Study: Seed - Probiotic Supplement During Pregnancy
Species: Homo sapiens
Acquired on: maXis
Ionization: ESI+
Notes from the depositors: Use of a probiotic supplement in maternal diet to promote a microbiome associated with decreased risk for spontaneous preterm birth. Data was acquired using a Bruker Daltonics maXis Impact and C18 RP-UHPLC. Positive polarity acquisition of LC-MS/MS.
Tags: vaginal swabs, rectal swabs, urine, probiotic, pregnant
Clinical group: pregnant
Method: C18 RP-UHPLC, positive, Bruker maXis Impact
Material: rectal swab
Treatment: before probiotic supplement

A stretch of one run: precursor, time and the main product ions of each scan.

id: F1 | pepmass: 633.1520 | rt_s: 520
m/z	abundance
633.151	100
598.397	3
355.068	2
631.429	2
630.458	2
225.059	2
598.905	1
266.997	1
356.068	1
223.063	1
629.453	1
349.141	1
630.918	1
357.060	1
224.064	1
287.010	1
343.012	1
358.066	1
137.130	1
333.173	1
207.098	1
301.054	1
361.024	1
282.057	1
599.905	1
299.059	1
373.089	1
END

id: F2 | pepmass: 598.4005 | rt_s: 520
m/z	abundance
598.398	100
595.415	4
596.412	4
357.075	3
89.059	2
109.101	2
END

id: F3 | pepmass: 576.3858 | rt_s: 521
m/z	abundance
576.385	100
573.391	2
574.387	1
337.115	1
249.143	1
133.083	1
471.243	1
107.083	1
END

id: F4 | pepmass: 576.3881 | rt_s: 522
m/z	abundance
576.385	100
573.401	4
573.375	3
573.456	3
END

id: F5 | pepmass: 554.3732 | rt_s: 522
m/z	abundance
554.372	100
551.628	5
551.393	4
552.401	3
552.636	1
399.310	1
551.329	1
341.305	1
END

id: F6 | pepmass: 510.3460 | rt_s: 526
m/z	abundance
510.346	100
184.887	4
508.343	3
END

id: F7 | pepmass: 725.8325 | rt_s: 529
m/z	abundance
725.830	100
723.389	11
723.549	5
723.489	4
337.103	4
593.337	3
157.102	2
END

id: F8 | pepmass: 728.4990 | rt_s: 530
m/z	abundance
728.500	100
725.832	32
725.498	30
726.166	24
726.502	11
726.839	5
726.414	2
END

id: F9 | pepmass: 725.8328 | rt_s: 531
m/z	abundance
725.834	100
723.394	11
723.538	5
679.457	2
233.171	2
389.241	2
722.485	2
END

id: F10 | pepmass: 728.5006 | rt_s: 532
m/z	abundance
728.501	100
725.832	21
725.496	19
726.167	16
726.502	8
337.103	5
726.839	2
338.105	1
END

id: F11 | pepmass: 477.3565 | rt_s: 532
m/z	abundance
477.354	100
END

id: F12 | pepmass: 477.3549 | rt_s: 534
m/z	abundance
477.353	100
363.200	5
184.888	5
475.327	4
END

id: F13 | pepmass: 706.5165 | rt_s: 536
m/z	abundance
365.139	100
108.084	82
175.130	79
117.089	74
703.526	69
653.356	65
99.078	58
115.075	58
337.104	48
137.106	46
159.137	44
233.173	42
97.064	38
607.341	37
704.491	37
703.489	34
652.340	30
234.178	29
291.217	27
END

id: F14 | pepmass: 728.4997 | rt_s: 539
m/z	abundance
725.833	100
725.499	88
726.166	74
726.501	42
728.495	32
726.833	12
END

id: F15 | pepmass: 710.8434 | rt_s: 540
m/z	abundance
117.090	100
175.131	90
108.085	86
707.489	85
157.120	71
708.504	65
99.079	63
447.290	52
621.419	50
233.173	48
708.173	47
563.388	45
291.215	43
365.135	43
505.336	41
622.422	36
195.146	35
197.113	34
389.246	34
81.027	33
115.075	33
690.487	27
101.095	27
337.106	26
679.458	26
413.277	25
166.126	24
673.445	23
END

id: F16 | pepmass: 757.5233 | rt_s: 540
m/z	abundance
757.522	100
755.561	8
754.593	3
184.072	3
754.495	2
457.314	2
END

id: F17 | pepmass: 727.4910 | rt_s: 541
m/z	abundance
725.833	100
725.497	76
727.501	8
724.399	7
END

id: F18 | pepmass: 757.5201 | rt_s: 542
m/z	abundance
757.521	100
755.566	4
457.315	2
754.569	1
755.508	1
533.382	1
754.525	1
755.473	1
337.099	1
END

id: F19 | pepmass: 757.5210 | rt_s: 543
m/z	abundance
757.522	100
755.569	3
457.314	2
754.490	1
753.542	1
365.142	1
337.112	1
429.373	1
455.312	1
END

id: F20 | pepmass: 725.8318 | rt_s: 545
m/z	abundance
725.831	100
722.510	4
337.104	4
723.504	2
563.385	1
621.324	1
END

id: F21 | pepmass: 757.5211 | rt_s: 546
m/z	abundance
757.520	100
755.504	1
755.546	1
184.888	1
END

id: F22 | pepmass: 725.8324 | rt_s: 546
m/z	abundance
725.832	100
722.491	1
337.104	1
554.376	1
724.237	1
END

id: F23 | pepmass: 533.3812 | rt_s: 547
m/z	abundance
533.382	100
531.387	11
408.787	3
318.793	2
363.792	2
336.802	2
381.797	1
426.791	1
489.810	1
END

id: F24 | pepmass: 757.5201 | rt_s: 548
m/z	abundance
757.522	100
755.567	1
591.457	1
END

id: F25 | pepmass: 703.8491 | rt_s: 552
m/z	abundance
355.069	100
356.068	50
223.062	37
371.101	36
359.029	35
429.083	32
117.087	32
281.052	30
701.498	28
285.010	27
341.020	22
266.993	18
372.103	18
358.069	17
430.087	16
207.029	14
365.134	13
115.073	13
357.068	12
233.174	11
175.131	9
301.059	9
73.041	9
299.060	9
149.046	9
118.092	9
184.887	8
END

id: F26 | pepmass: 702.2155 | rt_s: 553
m/z	abundance
355.071	100
223.062	41
299.062	30
341.016	27
356.069	26
285.008	24
429.090	22
359.029	22
266.996	22
281.051	18
73.045	16
357.063	15
371.099	15
262.250	13
360.030	13
300.064	11
430.091	10
282.052	10
149.040	9
224.063	9
297.080	9
175.132	8
117.090	8
225.055	8
301.057	7
373.104	7
226.048	7
699.523	7
233.177	6
342.017	6
445.125	6
267.998	5
298.086	5
137.110	5
286.010	5
263.262	5
END

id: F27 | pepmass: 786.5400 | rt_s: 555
m/z	abundance
786.542	100
783.594	2
604.532	2
784.604	1
337.109	1
108.083	1
586.521	1
471.303	1
617.483	1
87.040	1
175.135	1
505.333	1
390.264	1
186.118	1
339.253	1
411.360	1
570.527	1
233.173	1
END

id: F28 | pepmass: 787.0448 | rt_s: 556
m/z	abundance
787.043	100
785.532	5
783.594	2
784.602	2
260.235	1
284.812	1
117.091	1
233.180	1
337.103	1
365.132	1
447.292	1
END

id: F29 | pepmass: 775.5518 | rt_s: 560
m/z	abundance
447.293	100
389.250	87
117.088	84
505.337	65
621.417	47
679.462	39
563.376	38
175.129	33
233.172	32
737.502	31
115.073	30
186.122	28
331.206	26
157.120	25
313.195	20
561.361	20
564.382	19
448.297	18
99.079	18
738.509	18
387.234	18
622.424	18
157.102	17
677.449	17
503.324	17
371.241	16
680.469	15
619.405	15
81.030	12
487.335	12
101.093	11
159.134	11
390.251	11
506.331	11
87.042	10
772.526	10
END

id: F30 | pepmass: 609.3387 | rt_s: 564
m/z	abundance
609.341	100
607.325	37
607.485	15
205.194	14
606.458	9
423.355	5
606.418	5
107.084	5
425.384	5
END

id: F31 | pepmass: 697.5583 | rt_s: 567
m/z	abundance
697.561	100
695.546	36
190.900	17
694.481	15
695.221	9
695.497	9
694.553	8
417.228	7
165.126	5
207.062	5
262.258	5
END

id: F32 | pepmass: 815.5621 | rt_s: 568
m/z	abundance
815.563	100
634.573	6
652.594	5
653.590	2
635.579	2
813.604	2
175.132	1
278.247	1
280.234	1
337.105	1
260.229	1
356.361	1
473.980	1
END

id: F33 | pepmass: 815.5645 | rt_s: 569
m/z	abundance
815.562	100
634.575	5
652.594	3
635.582	2
653.590	2
278.245	2
813.609	1
296.254	1
337.105	1
616.565	1
356.353	1
314.271	1
448.296	1
812.534	1
261.220	1
447.292	1
813.545	1
END

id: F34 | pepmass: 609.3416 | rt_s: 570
m/z	abundance
609.341	100
607.323	34
607.444	3
607.502	3
355.071	2
END

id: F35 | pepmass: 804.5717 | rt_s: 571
m/z	abundance
505.333	100
802.889	98
447.291	95
117.089	94
389.249	84
679.462	73
175.131	66
563.378	59
186.122	57
621.426	47
737.502	47
313.196	41
795.546	39
445.278	37
233.172	35
157.120	34
99.079	30
157.102	29
506.339	28
255.157	28
331.207	27
115.073	27
371.243	26
503.322	26
561.366	26
81.029	24
622.421	23
796.553	21
801.551	20
448.297	19
387.234	19
619.402	18
564.389	18
680.464	18
603.416	17
677.451	16
END

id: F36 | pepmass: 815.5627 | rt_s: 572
m/z	abundance
815.563	100
813.593	1
814.047	1
END

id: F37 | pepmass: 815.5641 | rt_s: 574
m/z	abundance
815.562	100
814.041	1
END

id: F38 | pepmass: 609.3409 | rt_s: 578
m/z	abundance
609.339	100
607.323	36
607.422	4
607.481	3
606.438	3
571.431	2
147.064	2
END

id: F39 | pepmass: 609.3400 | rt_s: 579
m/z	abundance
609.340	100
607.326	38
607.485	5
606.442	4
607.453	4
END

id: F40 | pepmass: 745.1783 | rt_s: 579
m/z	abundance
262.251	100
745.180	45
263.254	22
544.510	20
562.521	15
280.262	15
250.249	8
545.516	8
563.521	8
724.574	7
532.506	6
300.288	5
546.519	5
547.532	4
END
